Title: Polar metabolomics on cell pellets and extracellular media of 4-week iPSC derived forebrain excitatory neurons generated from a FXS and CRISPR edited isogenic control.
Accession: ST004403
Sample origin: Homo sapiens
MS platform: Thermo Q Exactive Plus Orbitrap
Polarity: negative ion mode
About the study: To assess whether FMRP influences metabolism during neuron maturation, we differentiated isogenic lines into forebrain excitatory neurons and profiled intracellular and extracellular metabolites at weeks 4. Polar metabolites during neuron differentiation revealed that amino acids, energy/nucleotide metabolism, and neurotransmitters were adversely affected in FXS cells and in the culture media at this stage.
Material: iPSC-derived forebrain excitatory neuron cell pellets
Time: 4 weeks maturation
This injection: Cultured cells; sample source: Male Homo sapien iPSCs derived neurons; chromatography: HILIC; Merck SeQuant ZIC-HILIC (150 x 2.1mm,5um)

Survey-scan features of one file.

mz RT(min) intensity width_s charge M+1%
200.056 10.20 7.5e4 25 - -
511.105 10.20 5.3e4 16 - -
423.043 10.22 1.8e5 13 - -
149.008 10.25 2.4e5 16 - -
241.060 10.25 7.8e4 23 - -
471.066 10.25 5.8e4 10 1 31
137.035 10.25 5.4e4 7 - -
198.917 10.27 1.1e5 46 - -
356.862 10.27 6.6e4 42 - -
91.029 10.29 3.6e5 6 - -
87.007 10.29 3.4e5 16 - -
80.964 10.29 3.4e5 7 - -
252.924 10.29 1.2e5 26 - -
387.046 10.32 7.0e4 12 - -
434.865 10.32 6.6e4 37 - -
108.055 10.32 6.5e4 22 - -
74.023 10.34 4.0e5 36 - -
174.946 10.34 4.0e5 93 - -
168.980 10.34 3.7e5 16 - -
82.028 10.34 2.9e5 44 - -
96.976 10.34 1.3e5 36 - -
336.888 10.34 1.2e5 39 - -
387.035 10.34 1.2e5 8 1 9
314.881 10.34 1.1e5 61 - -
108.019 10.34 1.0e5 12 - -
103.998 10.34 7.3e4 168 - -
145.051 10.37 5.0e5 7 - -
271.058 10.37 4.5e5 11 1 13
131.035 10.37 4.0e5 6 - -
91.029 10.37 4.0e5 9 - -
130.040 10.37 2.9e5 7 - -
122.035 10.37 2.9e5 12 - -
134.035 10.37 2.7e5 9 - -
157.051 10.37 2.7e5 9 - -
133.051 10.37 2.4e5 7 - -
136.050 10.37 2.1e5 10 - -
159.067 10.37 2.0e5 12 - -
147.067 10.37 1.9e5 7 - -
186.078 10.37 1.9e5 9 - -
175.062 10.37 1.7e5 9 - -
162.066 10.37 1.5e5 7 - -
189.078 10.37 1.3e5 9 - -
144.056 10.37 1.3e5 9 - -
146.071 10.37 1.2e5 9 - -
116.024 10.37 1.2e5 9 - -
119.024 10.37 1.1e5 7 - -
160.051 10.37 1.1e5 9 - -
133.040 10.37 1.1e5 9 - -
187.062 10.37 1.1e5 9 - -
146.035 10.37 1.0e5 7 - -
172.062 10.37 9.9e4 6 - -
149.046 10.37 9.9e4 6 - -
210.078 10.37 9.6e4 6 - -
173.046 10.37 9.6e4 6 - -
201.078 10.37 9.6e4 4 - -
93.008 10.37 9.3e4 7 - -
177.077 10.37 9.2e4 12 - -
216.089 10.37 8.1e4 7 - -
184.062 10.37 7.9e4 10 - -
213.089 10.37 7.4e4 7 - -
174.067 10.37 7.1e4 6 - -
228.089 10.37 7.0e4 3 - -
196.062 10.37 6.6e4 6 - -
237.089 10.37 6.4e4 4 - -
150.030 10.37 5.5e4 7 - -
225.089 10.37 5.4e4 6 - -
290.072 10.37 1.2e5 11 - -
321.131 10.39 1.2e5 15 1 13
143.107 10.44 3.6e5 49 - -
209.030 10.44 3.2e5 39 - -
136.051 10.44 1.9e5 10 - -
114.018 10.44 7.5e4 10 - -
225.985 10.44 7.0e4 15 - -
238.910 10.44 6.1e4 36 - -
338.067 10.44 3.0e5 12 1 11
565.049 10.44 7.2e4 17 1 16
643.118 10.46 7.3e4 13 1 27
118.997 10.46 5.9e4 35 - -
80.964 10.49 3.7e5 16 - -
187.024 10.49 1.5e5 16 - -
143.034 10.49 1.3e5 38 - -
312.891 10.49 5.3e4 23 - -
236.023 10.51 3.5e5 13 - -
91.029 10.51 2.5e5 6 - -
254.991 10.51 1.6e5 16 - -
88.987 10.54 5.1e5 19 - -
313.004 10.54 1.0e5 20 - -
228.921 10.54 5.8e4 19 - -
138.970 10.56 4.7e5 47 - -
166.974 10.56 1.6e5 13 - -
288.950 10.56 8.6e4 18 - -
318.094 10.56 5.7e4 17 - -
210.972 10.58 7.2e4 19 - -
588.076 10.59 6.5e4 17 - -
246.062 10.63 2.5e5 13 1 9
228.051 10.63 1.0e5 10 - -
275.089 10.64 9.2e4 16 1 7
114.018 10.66 7.9e4 19 - -
655.111 10.66 6.9e4 25 - -
710.119 10.66 5.7e4 15 - -
633.128 10.68 4.1e5 23 1 23
131.035 10.68 2.0e5 6 - -
610.114 10.68 9.9e4 10 - -
160.051 10.68 8.1e4 7 - -
304.061 10.68 7.7e4 12 - -
172.062 10.68 7.1e4 7 - -
149.046 10.68 6.9e4 7 - -
177.077 10.68 6.9e4 9 - -
119.024 10.68 6.8e4 9 - -
173.046 10.68 6.3e4 7 - -
306.067 10.69 1.2e5 10 - -
709.115 10.71 2.6e5 13 - -
731.104 10.71 9.7e4 22 - -
333.029 10.71 7.6e4 13 2 30
667.065 10.71 3.0e5 15 1 37
229.046 10.73 3.4e5 16 1 10
272.089 10.73 5.5e4 17 - -
131.035 10.75 1.9e5 4 - -
98.955 10.75 1.3e5 26 - -
80.964 10.78 3.5e5 13 - -
216.919 10.78 9.9e4 25 - -
191.010 10.78 9.6e4 10 - -
194.936 10.80 2.0e5 36 - -
174.937 10.80 1.8e5 25 - -
118.941 10.80 7.3e4 19 - -
402.995 10.80 5.8e4 19 - -
91.029 10.83 3.9e5 23 - -
92.024 10.83 2.6e5 23 - -
251.962 10.83 7.7e4 10 - -
504.930 10.83 1.1e5 19 1 27
148.051 10.85 3.1e5 22 - -
131.035 10.85 2.2e5 6 - -
108.019 10.85 1.6e5 16 - -
107.024 10.85 1.6e5 23 - -
107.043 10.85 1.3e5 22 - -
149.046 10.85 1.1e5 10 - -
85.028 10.90 4.2e5 33 - -
442.018 10.90 6.4e4 17 - -
145.051 10.92 4.0e5 15 - -
114.018 10.92 8.9e4 13 - -
134.071 10.92 5.3e4 13 - -
74.023 10.95 3.9e5 10 - -
87.007 10.95 3.7e5 6 - -
294.994 10.95 3.4e5 33 1 4
80.964 10.95 3.4e5 12 - -
372.971 10.95 1.6e5 20 - -
293.997 10.95 1.0e5 23 - -
262.057 10.97 7.1e4 18 1 4
74.992 11.02 1.3e5 91 - -
74.023 11.04 3.6e5 45 - -
136.050 11.04 3.2e5 6 - -
336.888 11.04 9.6e4 45 - -
175.024 11.07 1.1e5 15 - -
203.093 11.07 5.6e4 10 - -
198.917 11.09 8.1e4 60 - -
260.893 11.09 7.2e4 81 - -
131.035 11.12 3.4e5 10 - -
191.028 11.12 9.4e4 19 - -
196.928 11.14 7.0e4 80 - -
252.924 11.17 1.7e5 52 - -
136.961 11.17 1.0e5 91 - -
312.892 11.17 7.0e4 38 - -
140.071 11.17 5.3e4 76 - -
272.089 11.19 1.5e5 16 1 17
234.914 11.19 1.2e5 39 - -
89.013 11.19 8.4e4 15 - -
481.978 11.19 1.0e5 19 - -
105.045 11.24 5.1e5 17 - -
163.061 11.24 5.0e5 19 - -
98.023 11.24 4.9e5 120 - -
171.067 11.24 4.9e5 17 - -
159.067 11.24 4.4e5 17 - -
175.062 11.24 4.2e5 16 - -
90.008 11.24 4.0e5 17 - -
80.964 11.24 3.6e5 28 - -
150.066 11.24 3.4e5 22 - -
147.067 11.24 3.4e5 17 - -
95.024 11.24 3.3e5 23 - -
186.078 11.24 3.3e5 17 - -
189.078 11.24 3.2e5 16 - -
107.024 11.24 3.1e5 17 - -
124.050 11.24 3.1e5 22 - -
162.066 11.24 3.0e5 17 - -
110.035 11.24 3.0e5 17 - -
108.019 11.24 2.8e5 17 - -
149.046 11.24 2.7e5 16 - -
93.008 11.24 2.7e5 15 - -
172.062 11.24 2.4e5 17 - -
144.056 11.24 2.4e5 17 - -
119.024 11.24 2.3e5 13 - -
160.051 11.24 2.3e5 16 - -
187.062 11.24 2.3e5 17 - -
177.077 11.24 2.2e5 17 - -
137.035 11.24 2.2e5 28 - -
173.046 11.24 2.2e5 15 - -
202.073 11.24 2.1e5 17 - -
125.035 11.24 2.1e5 22 - -
146.035 11.24 2.1e5 16 - -
116.024 11.24 2.1e5 16 - -
111.019 11.24 2.0e5 28 - -
